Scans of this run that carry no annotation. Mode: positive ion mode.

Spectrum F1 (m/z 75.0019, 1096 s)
strong (>30%): 75.001
medium (5-30%): 65.976

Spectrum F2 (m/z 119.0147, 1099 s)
strong (>30%): 62.981 86.954 90.976 101.008
medium (5-30%): 84.959 86.971 88.952 88.998 90.988 97.071

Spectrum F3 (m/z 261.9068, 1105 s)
strong (>30%): 230.887 261.909
medium (5-30%): 88.978 112.899 214.926 219.894 227.126 239.142
weak (<5%): 229.919 230.061

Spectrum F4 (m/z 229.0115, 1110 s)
strong (>30%): 58.063 84.959 142.012 150.948 159.906 166.975 177.121 178.983 180.989 196.994

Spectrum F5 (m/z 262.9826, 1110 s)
strong (>30%): 84.960 156.889 186.899 198.937
medium (5-30%): 139.045 157.068 195.010 198.963 212.946 244.896

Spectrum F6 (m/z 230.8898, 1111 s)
strong (>30%): 198.984 230.889
medium (5-30%): 198.940 199.015 199.068 200.797 213.003 215.130
weak (<5%): 166.991 172.858

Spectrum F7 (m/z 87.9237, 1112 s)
strong (>30%): 55.956
medium (5-30%): 55.933 56.941 56.963 62.989 87.926
weak (<5%): 55.976 59.006 59.978 83.975

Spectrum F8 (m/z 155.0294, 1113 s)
strong (>30%): 95.008
medium (5-30%): 62.984 64.997 75.002 76.997 80.993 92.992 106.955 123.004
weak (<5%): 110.069

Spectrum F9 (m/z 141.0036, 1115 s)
strong (>30%): 109.024 141.002
medium (5-30%): 68.981 76.997 79.012 84.961 89.017 97.965 121.040 122.946

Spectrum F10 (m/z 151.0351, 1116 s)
strong (>30%): 103.014 119.011 133.024
medium (5-30%): 60.985 72.936 73.005 84.961 86.957 88.998 118.922

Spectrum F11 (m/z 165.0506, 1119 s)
strong (>30%): 56.942 86.953 88.968 100.932
medium (5-30%): 68.981 74.954 101.007 103.014 117.029 133.024

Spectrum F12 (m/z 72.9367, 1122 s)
strong (>30%): 72.937
medium (5-30%): 55.054 55.933
weak (<5%): 55.076 61.038

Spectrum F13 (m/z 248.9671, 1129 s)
strong (>30%): 216.988 230.887 230.959 232.902 248.968
medium (5-30%): 198.925 217.035 219.986 230.916 231.008

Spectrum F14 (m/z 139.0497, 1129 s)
strong (>30%): 107.028 120.980 121.044
medium (5-30%): 73.943 75.001 102.970 106.953 109.940 121.006 125.003

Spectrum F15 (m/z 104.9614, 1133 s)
strong (>30%): 56.942 60.986 68.982 72.936 86.952
medium (5-30%): 63.987 76.928 76.997 77.038 88.953

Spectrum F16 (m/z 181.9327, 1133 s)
strong (>30%): 149.998 151.922 163.976 164.055 181.933
medium (5-30%): 84.962 117.972 117.982 119.985 150.035

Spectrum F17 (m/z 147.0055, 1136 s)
strong (>30%): 68.982 84.959
medium (5-30%): 56.941 86.952 86.993 88.981 88.998 100.931 100.954 116.992

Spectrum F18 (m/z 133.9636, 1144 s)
strong (>30%): 102.010 133.960
medium (5-30%): 69.983 88.967 89.968 101.007 103.941 115.987 116.984 117.953

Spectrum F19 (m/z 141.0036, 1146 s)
strong (>30%): 56.944 61.041 64.952 76.928 76.998 79.012 96.928 109.025 112.972 122.949

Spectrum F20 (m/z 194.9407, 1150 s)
strong (>30%): 162.990 194.939
medium (5-30%): 84.959 109.028 130.963 149.002 163.974 174.975 176.971 177.032

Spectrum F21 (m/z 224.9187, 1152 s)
strong (>30%): 84.960
medium (5-30%): 90.974 139.910 160.986 172.933 178.905 178.948 188.917 192.940 206.939

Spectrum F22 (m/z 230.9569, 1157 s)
strong (>30%): 84.961 156.889 166.959 180.975 182.936
medium (5-30%): 150.961 154.947 173.911 194.933 212.945

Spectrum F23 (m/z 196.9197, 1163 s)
strong (>30%): 150.946 164.969 165.013 196.918
medium (5-30%): 132.901 165.051 178.908 178.959 179.030 187.911

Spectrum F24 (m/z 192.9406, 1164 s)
strong (>30%): 84.960
medium (5-30%): 100.934 102.947 102.969 130.993 131.007 132.984 154.966 161.010 188.907

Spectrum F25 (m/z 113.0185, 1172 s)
strong (>30%): 84.960 95.008 113.019
medium (5-30%): 56.942
weak (<5%): 57.069 75.002 84.994 87.938 90.979 110.009

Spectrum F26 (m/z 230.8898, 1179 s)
strong (>30%): 84.959 150.965 156.890 180.979 182.934 212.947
medium (5-30%): 116.928 166.958 168.931 194.934

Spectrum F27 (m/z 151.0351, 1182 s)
strong (>30%): 56.941 88.969 88.997 100.932 103.014 133.023
medium (5-30%): 68.981 94.960 118.919 119.011

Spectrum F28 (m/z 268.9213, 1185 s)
strong (>30%): 84.958 148.926 188.911 200.924 218.936 223.921 232.911 232.951 236.971 250.913

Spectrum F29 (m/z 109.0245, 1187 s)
strong (>30%): 109.025
medium (5-30%): 59.006 79.012 80.990 92.945
weak (<5%): 60.984 84.959 88.968 90.980 95.009

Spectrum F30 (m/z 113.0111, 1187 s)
strong (>30%): 84.960 95.009
medium (5-30%): 56.943 93.012
weak (<5%): 58.961 85.007 87.936 98.973

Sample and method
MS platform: 6545 Q-TOF LC/MS
Run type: blank
Data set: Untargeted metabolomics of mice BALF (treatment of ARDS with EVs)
